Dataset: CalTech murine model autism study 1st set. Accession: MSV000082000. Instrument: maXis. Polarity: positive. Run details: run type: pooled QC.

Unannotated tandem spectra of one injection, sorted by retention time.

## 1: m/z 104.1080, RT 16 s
mass = 104.1076, 87.0450, 86.0615, 84.1014, 88.0475
norm. int. = 1.00, 0.16, 0.08, 0.01, 0.01

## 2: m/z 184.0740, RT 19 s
mass = 184.0742, 159.9725, 97.9684, 141.9594, 113.9631, 125.0013, 86.0988, 131.9770, 177.9819, 114.9628, 179.0392, 142.9633, 97.9849, 176.0019, 144.9803, 139.1131, 126.0219, 132.9745, 163.0055, 160.0471, 160.9695, 98.9740, 113.9393
norm. int. = 1.00, 0.25, 0.19, 0.16, 0.15, 0.11, 0.07, 0.06, 0.06, 0.04, 0.04, 0.04, 0.04, 0.03, 0.03, 0.03, 0.03, 0.03, 0.03, 0.03, 0.03, 0.02, 0.02

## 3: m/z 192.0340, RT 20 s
mass = 192.0337, 146.0285, 88.0404, 141.0192, 174.9955, 104.9990, 132.9617, 162.9677, 177.0430, 113.0068, 149.0119, 150.9720, 164.0309, 136.9324, 130.0291, 128.9883, 174.9760, 100.9441, 162.9914, 164.9842, 168.9995, 147.0291, 159.9483, 101.0214, 100.0231, 173.9879, 174.0281, 154.9428
norm. int. = 1.00, 0.93, 0.20, 0.08, 0.08, 0.08, 0.07, 0.07, 0.07, 0.07, 0.06, 0.06, 0.06, 0.05, 0.05, 0.05, 0.05, 0.05, 0.05, 0.04, 0.04, 0.04, 0.04, 0.04, 0.04, 0.04, 0.04, 0.03

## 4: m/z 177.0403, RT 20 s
mass = 141.0190, 177.0412, 95.0141, 129.0212, 113.0236, 85.0295, 159.0296, 97.0283, 98.9762, 134.9958, 142.0229, 166.0100, 114.0272, 119.0523, 155.9965, 131.9712, 96.0157, 136.9340, 116.9862, 112.0024, 95.0494, 165.9807, 134.0475, 152.9771, 89.0236, 142.1799, 130.9701, 132.9599
norm. int. = 1.00, 0.61, 0.57, 0.16, 0.16, 0.10, 0.06, 0.06, 0.04, 0.04, 0.04, 0.03, 0.03, 0.03, 0.03, 0.03, 0.03, 0.02, 0.02, 0.02, 0.02, 0.02, 0.02, 0.02, 0.02, 0.02, 0.02, 0.02

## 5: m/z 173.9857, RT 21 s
mass = 173.9866, 155.9756, 150.9684, 132.9577, 162.0214, 134.0455, 111.9849, 135.0139, 158.0440, 139.0161, 117.0059, 146.9903, 128.9845, 126.0035, 131.9546, 162.0492, 170.9927, 171.0245, 133.9205, 157.0641, 129.9868, 156.9802, 118.0820, 129.1006, 149.9576, 165.0128, 148.9764, 149.0140
norm. int. = 1.00, 0.86, 0.57, 0.36, 0.32, 0.30, 0.21, 0.17, 0.14, 0.11, 0.10, 0.10, 0.08, 0.08, 0.08, 0.08, 0.07, 0.07, 0.06, 0.06, 0.06, 0.06, 0.06, 0.06, 0.06, 0.06, 0.05, 0.05

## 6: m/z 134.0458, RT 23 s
mass = 134.0459, 88.0422, 116.0335, 87.1002
norm. int. = 1.00, 0.25, 0.24, 0.04

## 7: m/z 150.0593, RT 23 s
mass = 150.0581, 133.0331, 104.0549, 128.0208, 114.9542, 86.9921, 143.0002, 102.0374, 131.0355, 131.0518, 84.9621, 86.0334
norm. int. = 1.00, 0.55, 0.34, 0.09, 0.05, 0.05, 0.04, 0.04, 0.04, 0.04, 0.04, 0.03

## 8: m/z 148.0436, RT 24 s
mass = 148.0432, 102.0378, 130.0524, 131.0152, 84.0468, 146.0292, 86.9901, 129.0178, 84.0787, 129.0016, 76.0226, 105.0011, 133.0347, 104.0558, 85.0099, 110.9793
norm. int. = 1.00, 0.13, 0.11, 0.10, 0.09, 0.06, 0.05, 0.04, 0.04, 0.03, 0.03, 0.03, 0.03, 0.03, 0.02, 0.02

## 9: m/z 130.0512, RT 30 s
mass = 130.0517, 84.0463, 119.0077, 102.0558, 112.0774, 117.0006
norm. int. = 1.00, 0.30, 0.11, 0.10, 0.10, 0.09

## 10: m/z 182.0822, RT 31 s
mass = 159.9711, 165.0566, 136.0755, 182.0844, 97.9698, 141.9579, 113.9650, 119.0505, 158.9779, 177.9809, 123.0430, 147.0497, 115.9804, 96.9755, 137.0759, 131.9731, 160.9685, 157.9696, 163.0193, 131.8484, 155.9780, 117.9574, 111.9705, 112.9596, 90.9471, 134.9965, 116.9819, 121.0611
norm. int. = 1.00, 0.64, 0.56, 0.55, 0.47, 0.47, 0.20, 0.20, 0.16, 0.15, 0.14, 0.14, 0.14, 0.14, 0.11, 0.10, 0.08, 0.07, 0.06, 0.06, 0.06, 0.06, 0.05, 0.05, 0.05, 0.05, 0.05, 0.05

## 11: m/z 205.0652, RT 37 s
mass = 205.0668, 102.0373, 102.0571, 150.9715, 98.9787, 188.0398, 85.0115, 158.0145, 158.9737, 195.0356, 144.0084, 176.9793, 132.9673, 140.0050, 84.9601, 116.9868, 177.0199, 162.9909, 168.9826, 181.9784, 191.8540, 159.0086, 165.0168, 141.0750, 159.9774, 144.9821, 157.9919, 180.9977
norm. int. = 1.00, 0.47, 0.18, 0.15, 0.14, 0.13, 0.10, 0.09, 0.09, 0.09, 0.07, 0.07, 0.07, 0.07, 0.07, 0.06, 0.06, 0.06, 0.06, 0.06, 0.06, 0.06, 0.06, 0.06, 0.06, 0.05, 0.05, 0.05

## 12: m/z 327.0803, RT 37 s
mass = 327.0825, 226.9951, 198.0415, 259.0704, 262.9324, 265.9792, 266.0323, 282.9574, 287.0966, 130.0512, 319.0602, 209.1034, 241.0516, 170.0116, 185.0253, 112.9900, 97.0311, 149.1008, 181.0253, 117.0739, 186.9782, 235.0163, 296.9679, 209.9849, 219.0223, 136.9323, 309.0678, 287.0601
norm. int. = 1.00, 0.14, 0.12, 0.11, 0.10, 0.09, 0.09, 0.08, 0.08, 0.08, 0.08, 0.07, 0.07, 0.07, 0.07, 0.07, 0.06, 0.06, 0.06, 0.06, 0.06, 0.06, 0.06, 0.04, 0.04, 0.04, 0.04, 0.03

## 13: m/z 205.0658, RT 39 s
mass = 205.0643, 102.0557, 102.0391, 176.9848, 98.9769, 188.0370, 186.0067, 132.9579, 150.9706, 163.0264, 186.0474, 159.0647, 85.0087, 145.0092, 131.0034, 121.0491, 114.9842, 158.9652, 193.9696, 189.0435, 195.0175, 103.0598, 144.9808, 182.9833, 183.0248, 146.9605, 142.9539, 166.9465
norm. int. = 1.00, 0.29, 0.17, 0.13, 0.12, 0.12, 0.08, 0.05, 0.05, 0.05, 0.05, 0.04, 0.04, 0.04, 0.03, 0.03, 0.03, 0.03, 0.03, 0.03, 0.03, 0.03, 0.03, 0.03, 0.03, 0.03, 0.02, 0.02

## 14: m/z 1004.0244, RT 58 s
mass = 943.9901, 944.9928, 843.4240, 944.9525, 555.8205, 760.7341, 687.7896, 815.6609, 654.2464, 967.7606, 578.0042, 704.6800, 772.6944, 740.6328, 945.9550, 249.1597, 943.8875, 483.9812, 702.8301
norm. int. = 1.00, 0.20, 0.16, 0.13, 0.11, 0.11, 0.09, 0.09, 0.08, 0.08, 0.07, 0.07, 0.07, 0.06, 0.06, 0.06, 0.06, 0.05, 0.04

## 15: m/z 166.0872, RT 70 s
mass = 120.0820, 166.0867, 121.0838, 84.9609, 133.9789, 103.0557, 131.0481, 144.0022, 148.0769, 150.0655, 151.0783, 125.9889, 143.0366
norm. int. = 1.00, 0.67, 0.11, 0.09, 0.04, 0.04, 0.02, 0.02, 0.02, 0.02, 0.02, 0.01, 0.01

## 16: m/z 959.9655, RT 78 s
mass = 793.4203, 353.9988, 807.2427, 129.0198, 504.7777, 421.0945, 577.9414, 504.0562, 512.3746, 786.7488, 677.9825, 957.9716, 818.6376, 871.5732, 958.0185, 958.0543, 136.0584, 639.6199, 741.0254, 692.5575, 742.8867, 672.8283, 845.2679, 951.7283, 588.7982
norm. int. = 1.00, 0.94, 0.86, 0.72, 0.72, 0.69, 0.69, 0.67, 0.67, 0.61, 0.58, 0.58, 0.56, 0.50, 0.50, 0.50, 0.47, 0.47, 0.47, 0.44, 0.44, 0.36, 0.36, 0.36, 0.33

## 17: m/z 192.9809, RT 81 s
mass = 150.9697, 192.9813, 132.9608, 174.9772, 135.0455, 100.9912, 164.9951, 168.9821, 114.9611, 148.9881, 177.0113, 132.9916, 169.9920, 146.9743, 162.9887, 107.9612, 159.9518
norm. int. = 1.00, 0.77, 0.46, 0.31, 0.22, 0.19, 0.19, 0.15, 0.14, 0.13, 0.12, 0.11, 0.09, 0.09, 0.09, 0.07, 0.07

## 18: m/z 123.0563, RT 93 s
mass = 123.0583, 110.5143
norm. int. = 1.00, 0.08

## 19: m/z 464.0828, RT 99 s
mass = 252.0756, 192.0510, 408.8228, 253.0734, 318.1429, 251.9917, 462.5496, 99.0453, 361.3843, 385.4538, 435.6533, 457.2380, 407.9769, 397.0869, 400.8545, 121.0478, 403.0494, 256.1223, 393.8836, 136.0603, 353.8794, 232.1178, 256.9155, 290.9550, 189.0638, 322.0587, 325.9031, 387.2061
norm. int. = 1.00, 0.23, 0.20, 0.18, 0.15, 0.14, 0.13, 0.13, 0.12, 0.12, 0.12, 0.12, 0.12, 0.12, 0.12, 0.11, 0.11, 0.11, 0.11, 0.10, 0.10, 0.10, 0.10, 0.10, 0.10, 0.10, 0.09, 0.09

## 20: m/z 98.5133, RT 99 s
mass = 87.0061, 96.0092, 90.9500, 78.0004
norm. int. = 1.00, 0.46, 0.14, 0.13

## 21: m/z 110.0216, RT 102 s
mass = 87.0056, 99.0150, 96.0089, 98.0146, 77.0034, 110.0211, 86.0110, 77.9987, 79.0969
norm. int. = 1.00, 0.48, 0.40, 0.29, 0.12, 0.12, 0.10, 0.08, 0.06

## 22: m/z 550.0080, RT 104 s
mass = 526.9943, 526.5085, 115.9619, 537.5060, 538.5014, 526.0081, 133.9736, 528.4930, 547.7722, 202.9657, 276.0635, 527.5076, 539.4986, 160.0164, 513.5270, 304.0742, 538.9819, 339.1937, 261.1293, 327.1697, 299.1367, 528.0778, 261.0214, 440.0753, 506.0863, 90.9498, 169.0988, 510.5013
norm. int. = 1.00, 0.40, 0.29, 0.21, 0.19, 0.18, 0.17, 0.14, 0.14, 0.14, 0.14, 0.13, 0.12, 0.12, 0.12, 0.11, 0.11, 0.11, 0.11, 0.11, 0.10, 0.10, 0.10, 0.10, 0.10, 0.09, 0.09, 0.09

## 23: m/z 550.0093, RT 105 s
mass = 526.9861, 538.5032, 475.2271, 539.7672, 526.5054, 186.0755, 453.9573, 445.2243, 136.0674, 501.1910, 546.4506, 403.1965, 504.1227, 133.9690, 503.2418, 507.8951, 168.9812, 362.2009, 548.2556, 158.0897, 218.1097, 229.9256, 510.6802, 306.1426, 375.9715, 474.7308, 547.7691, 141.1044
norm. int. = 1.00, 0.48, 0.29, 0.20, 0.19, 0.17, 0.16, 0.15, 0.15, 0.15, 0.15, 0.14, 0.13, 0.13, 0.13, 0.13, 0.12, 0.12, 0.12, 0.12, 0.12, 0.12, 0.12, 0.12, 0.12, 0.12, 0.12, 0.11

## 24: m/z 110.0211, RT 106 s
mass = 87.0055, 96.0105, 105.0146, 99.0154, 78.0045, 77.0025, 95.0113, 86.0070, 98.9763
norm. int. = 1.00, 0.64, 0.16, 0.14, 0.11, 0.11, 0.09, 0.08, 0.08

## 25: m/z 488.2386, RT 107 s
mass = 318.1295, 488.2314, 171.0782, 485.7150, 143.0834, 357.1214, 451.4550, 140.0668, 206.0724, 300.7805, 149.9599, 430.9799, 201.1475, 205.0872, 263.9963, 324.1881, 443.2290, 450.1619, 236.0489, 319.1344, 424.8028, 405.1077, 422.2040, 152.0150, 260.1286, 416.9028, 155.0843, 431.3040
norm. int. = 1.00, 0.39, 0.17, 0.09, 0.09, 0.09, 0.07, 0.07, 0.07, 0.07, 0.07, 0.07, 0.07, 0.07, 0.07, 0.06, 0.06, 0.06, 0.06, 0.06, 0.06, 0.06, 0.06, 0.06, 0.06, 0.06, 0.05, 0.05

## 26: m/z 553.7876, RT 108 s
mass = 553.7827, 157.0970, 531.5123, 528.0035, 527.4896, 199.1527, 536.9958, 465.4684, 451.4834, 533.0158, 356.1601, 487.5372, 129.0629, 400.2481, 551.9364, 269.1717, 249.1578, 286.8983, 475.2419, 207.0067, 446.0947, 140.0868, 267.1361, 540.4929, 224.1421, 312.1672, 522.9020, 539.5122
norm. int. = 1.00, 0.33, 0.31, 0.24, 0.22, 0.21, 0.21, 0.20, 0.18, 0.17, 0.16, 0.16, 0.15, 0.14, 0.14, 0.14, 0.13, 0.13, 0.13, 0.13, 0.13, 0.12, 0.12, 0.12, 0.12, 0.12, 0.12, 0.12

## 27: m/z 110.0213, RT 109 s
mass = 96.0108, 87.0057, 98.0089, 110.0218, 99.0129
norm. int. = 1.00, 0.75, 0.26, 0.14, 0.13

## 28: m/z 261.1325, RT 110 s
mass = 195.0194, 98.9766, 177.0250, 135.0493, 158.0237, 164.9886, 244.1133, 167.9158, 236.0585, 237.9434, 120.0807, 131.0020, 219.0143, 127.0559, 215.8820, 187.9250, 116.9865, 173.9859, 192.9989, 209.9390, 130.0488, 132.1030, 177.0005, 259.1111, 220.0355
norm. int. = 1.00, 0.77, 0.40, 0.31, 0.31, 0.30, 0.30, 0.28, 0.27, 0.27, 0.26, 0.25, 0.24, 0.23, 0.23, 0.22, 0.21, 0.21, 0.21, 0.20, 0.18, 0.18, 0.18, 0.17, 0.13

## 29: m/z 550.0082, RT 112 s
mass = 526.9950, 527.4893, 115.9587, 538.5039, 90.9470, 133.9698, 541.0067, 184.9531, 518.2073, 116.0942, 390.8958, 521.9996, 526.4576, 256.1332, 499.7737, 411.9378, 525.2943, 279.0720, 341.9597, 473.9898, 527.1546, 240.8915, 332.7680, 444.9010, 482.9447, 531.7645, 271.9312, 527.2717
norm. int. = 1.00, 0.24, 0.17, 0.15, 0.13, 0.11, 0.11, 0.10, 0.09, 0.08, 0.08, 0.08, 0.08, 0.08, 0.08, 0.07, 0.07, 0.07, 0.07, 0.07, 0.07, 0.06, 0.06, 0.06, 0.06, 0.06, 0.06, 0.06

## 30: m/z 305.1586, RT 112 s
mass = 305.1588, 302.9678, 193.0614, 113.0560, 165.0994, 86.0997, 128.0744, 296.6932, 212.0045, 256.9428, 86.0611, 243.9689, 226.1234, 223.0244, 227.0381, 184.9204, 195.1127, 161.0381, 256.1267, 116.9594
norm. int. = 1.00, 0.11, 0.10, 0.10, 0.10, 0.09, 0.09, 0.09, 0.07, 0.07, 0.07, 0.06, 0.06, 0.05, 0.05, 0.05, 0.05, 0.05, 0.05, 0.04
